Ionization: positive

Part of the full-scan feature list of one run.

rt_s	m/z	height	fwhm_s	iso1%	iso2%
379	598.277	8.0e3	3	18	15
379	318.616	7.5e3	3	-	-
379	557.797	6.7e3	3	52	-
379	356.527	6.5e3	3	50	-
379	177.956	6.0e3	6	-	-
379	618.247	5.5e3	3	-	-
379	259.658	4.8e3	3	52	-
379	297.147	4.1e3	3	35	-
379	374.188	4.0e3	3	37	-
379	664.242	4.0e3	3	-	-
379	765.980	3.7e3	2	63	-
379	342.333	3.2e3	3	-	-
379	304.608	3.1e3	3	35	-
379	327.124	2.9e3	4	-	-
379	522.799	2.8e3	2	-	-
379	805.465	2.6e3	2	72	-
379	681.233	2.6e3	3	-	-
379	319.607	2.5e3	4	32	-
379	620.690	1.1e4	2	-	-
379	603.408	1.0e4	3	-	-
379	641.367	6.6e3	4	35	-
379	269.643	5.6e3	3	-	-
379	326.113	2.8e3	3	-	-
379	321.182	2.6e3	3	-	-
380	450.357	1.2e4	2	28	-
380	277.154	1.0e4	4	-	-
380	340.291	3.2e3	4	-	-
380	296.621	2.7e3	4	-	-
380	528.317	3.3e3	3	48	-
380	576.655	1.8e4	2	-	-
380	559.382	1.5e4	3	-	-
381	544.337	1.4e4	3	24	-
381	473.265	2.8e3	3	-	-
381	560.400	5.5e3	2	-	-
381	307.263	4.2e3	3	20	-
381	299.170	3.5e3	4	-	-
381	532.618	1.5e4	2	-	-
381	553.311	9.5e3	4	26	-
381	606.307	4.0e3	2	-	-
381	515.356	2.0e4	3	-	-
381	365.134	1.4e4	7	25	-
381	280.653	1.4e4	3	30	-
381	416.774	2.5e3	3	56	-
382	337.202	1.3e4	3	18	-
382	355.214	6.2e3	3	-	-
382	321.238	6.0e3	3	24	-
382	255.140	2.9e3	3	-	-
382	167.548	2.5e3	37	-	-
382	399.249	1.7e4	3	-	-
382	263.237	1.1e4	3	20	-
382	509.286	9.0e3	3	25	18
382	488.583	6.6e3	2	-	-
382	189.618	4.5e3	3	32	-
382	378.228	4.3e3	3	25	-
382	245.227	4.0e3	3	-	-
382	178.111	3.1e3	3	-	-
382	319.194	2.7e3	3	-	-
382	255.144	2.7e3	3	-	-
382	233.190	2.7e3	5	-	-
382	465.259	6.6e3	3	23	-
383	184.002	7.3e3	42	-	-
383	315.180	4.7e3	4	-	-
383	225.911	3.7e3	4	-	-
383	449.502	3.5e3	2	-	-
383	473.363	2.6e3	3	-	-
383	271.151	8.6e3	4	21	-
383	356.279	5.2e3	4	-	-
383	573.299	2.8e3	3	-	-
383	121.064	2.5e3	3	-	-
383	317.208	1.6e4	4	19	-
383	405.462	1.0e4	2	-	-
383	377.208	3.7e3	4	-	-
384	227.127	2.9e3	5	-	-
384	82.014	2.8e3	3	-	-
384	273.914	2.8e3	8	-	-
384	255.942	1.1e4	5	-	-
384	239.966	7.2e3	8	-	-
384	400.812	6.5e3	2	42	-
384	435.306	5.6e3	3	50	-
384	341.267	4.9e3	3	22	-
384	277.216	3.1e3	3	-	-
384	169.046	3.2e3	13	-	-
385	484.295	3.0e3	3	-	-
385	255.945	1.0e4	3	-	-
385	430.275	5.5e3	3	28	-
385	225.908	3.5e3	2	-	-
385	409.295	2.9e3	3	-	-
385	270.316	2.7e3	4	-	-
385	257.975	2.4e3	2	-	-
385	229.139	3.3e3	3	-	-
385	516.382	2.7e3	3	-	-
385	218.151	2.6e3	6	-	-
386	316.230	1.6e4	3	-	-
386	229.142	3.0e3	4	-	-
386	225.911	3.7e3	2	-	-
386	301.608	3.1e3	3	-	-
386	261.130	2.9e3	11	-	-
386	278.604	2.6e3	2	-	-
387	480.530	1.7e4	2	-	-
387	459.243	3.8e3	4	-	-
